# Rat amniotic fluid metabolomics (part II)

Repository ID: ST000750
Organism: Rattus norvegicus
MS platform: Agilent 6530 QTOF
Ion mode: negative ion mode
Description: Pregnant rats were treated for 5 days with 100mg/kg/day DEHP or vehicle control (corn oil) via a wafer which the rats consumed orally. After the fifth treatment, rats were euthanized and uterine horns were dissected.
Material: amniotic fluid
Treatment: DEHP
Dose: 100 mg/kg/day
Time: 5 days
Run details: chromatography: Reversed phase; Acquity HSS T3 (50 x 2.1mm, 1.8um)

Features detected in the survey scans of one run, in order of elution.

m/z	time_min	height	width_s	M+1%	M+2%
203.002	4.59	1.7e3	6	-	-
128.035	4.59	1.3e3	12	-	-
343.082	4.59	1.1e3	2	-	-
207.933	4.59	1.1e3	6	-	-
248.963	4.60	1.6e3	11	-	-
138.055	4.62	9.6e2	4	-	-
130.964	4.66	1.0e3	7	-	-
248.983	4.69	2.5e3	7	-	-
241.069	4.70	3.5e3	12	14	-
411.059	4.70	1.8e3	6	-	-
333.025	4.70	1.3e3	7	-	-
394.989	4.70	1.3e3	11	-	-
339.058	4.70	1.3e3	6	-	-
316.972	4.70	1.2e3	3	-	-
255.001	4.70	1.2e3	13	-	-
225.047	4.70	1.1e3	2	-	-
162.838	4.70	1.1e3	9	-	-
265.030	4.71	4.8e3	13	11	-
343.071	4.71	3.3e3	6	21	-
433.144	4.71	1.7e3	5	-	-
85.066	4.71	1.4e3	5	-	-
349.087	4.72	2.7e3	5	-	-
160.842	4.72	1.2e3	9	-	-
427.128	4.72	1.1e3	4	-	-
327.001	4.73	3.2e3	13	-	-
214.031	4.76	9.9e2	12	-	-
333.019	4.80	1.1e3	2	-	-
248.978	4.81	1.8e3	4	-	-
130.962	4.84	1.0e3	10	-	-
956.975	4.85	1.1e3	41	-	-
188.030	4.88	1.1e3	4	-	-
121.029	4.93	9.9e2	4	-	-
300.108	4.94	1.0e3	3	-	-
89.025	4.98	1.5e3	35	-	-
300.105	4.98	1.3e3	4	-	-
303.107	5.00	1.5e3	4	-	-
315.096	5.04	2.9e3	11	-	-
230.103	5.06	4.0e3	11	-	-
130.964	5.06	1.0e3	16	-	-
179.056	5.07	9.9e2	6	-	-
197.026	5.08	1.2e3	6	-	-
310.930	5.10	1.9e3	32	-	-
378.916	5.10	9.9e2	7	-	-
146.982	5.15	1.5e3	29	-	-
235.926	5.17	1.1e3	56	-	-
248.962	5.19	1.8e3	33	-	-
130.962	5.22	9.8e2	20	-	-
261.103	5.24	3.4e3	5	19	-
249.051	5.28	3.2e3	9	-	-
222.015	5.28	1.1e3	9	-	-
359.035	5.30	2.0e3	5	-	-
273.013	5.30	3.1e3	7	-	-
256.966	5.30	2.1e3	6	-	-
402.971	5.30	9.7e2	8	-	-
427.021	5.30	9.7e2	4	-	-
334.982	5.31	2.7e3	7	16	-
207.051	5.31	1.0e3	80	-	-
138.041	5.32	2.4e3	6	-	-
341.000	5.32	1.0e3	3	-	-
202.072	5.33	1.3e3	13	-	-
197.024	5.45	1.3e3	19	-	-
215.031	5.45	1.3e3	23	-	-
248.113	5.45	2.0e3	6	-	-
199.057	5.48	2.3e3	5	-	-
280.966	5.54	1.4e3	8	-	-
68.997	5.55	1.3e3	17	-	-
238.931	5.55	1.1e3	15	-	-
248.962	5.60	1.9e3	98	-	-
187.009	5.60	1.1e3	9	-	-
192.066	5.62	2.8e3	6	-	-
161.045	5.63	1.4e3	40	-	-
151.040	5.64	2.0e3	6	-	-
178.976	5.65	1.7e3	105	-	-
371.125	5.65	1.1e3	4	-	-
479.115	5.65	1.7e3	7	37	-
469.085	5.65	9.9e2	3	-	-
235.925	5.67	1.1e3	52	-	-
372.901	5.70	1.0e3	36	-	-
175.960	5.72	9.9e2	32	-	-
363.110	5.74	9.7e2	3	-	-
215.032	5.75	1.1e3	31	-	-
256.079	5.75	9.5e2	9	-	-
188.092	5.79	5.0e3	9	-	-
332.125	5.79	2.2e3	10	24	-
213.982	5.80	1.0e3	6	-	-
102.957	5.84	2.7e3	189	-	-
378.917	5.88	9.3e2	61	-	-
300.901	5.90	1.1e3	39	-	-
305.079	5.93	1.0e3	5	-	-
191.018	5.93	9.4e2	6	-	-
158.082	5.98	1.2e3	7	-	-
300.904	6.05	9.4e2	9	-	-
199.056	6.11	1.5e3	8	-	-
130.963	6.12	1.2e3	77	-	-
197.025	6.13	1.1e3	11	-	-
104.954	6.15	1.2e3	6	-	-
253.025	6.20	9.4e2	4	-	-
235.923	6.22	9.4e2	7	-	-
191.021	6.27	1.0e3	29	-	-
311.068	6.28	1.9e3	6	-	-
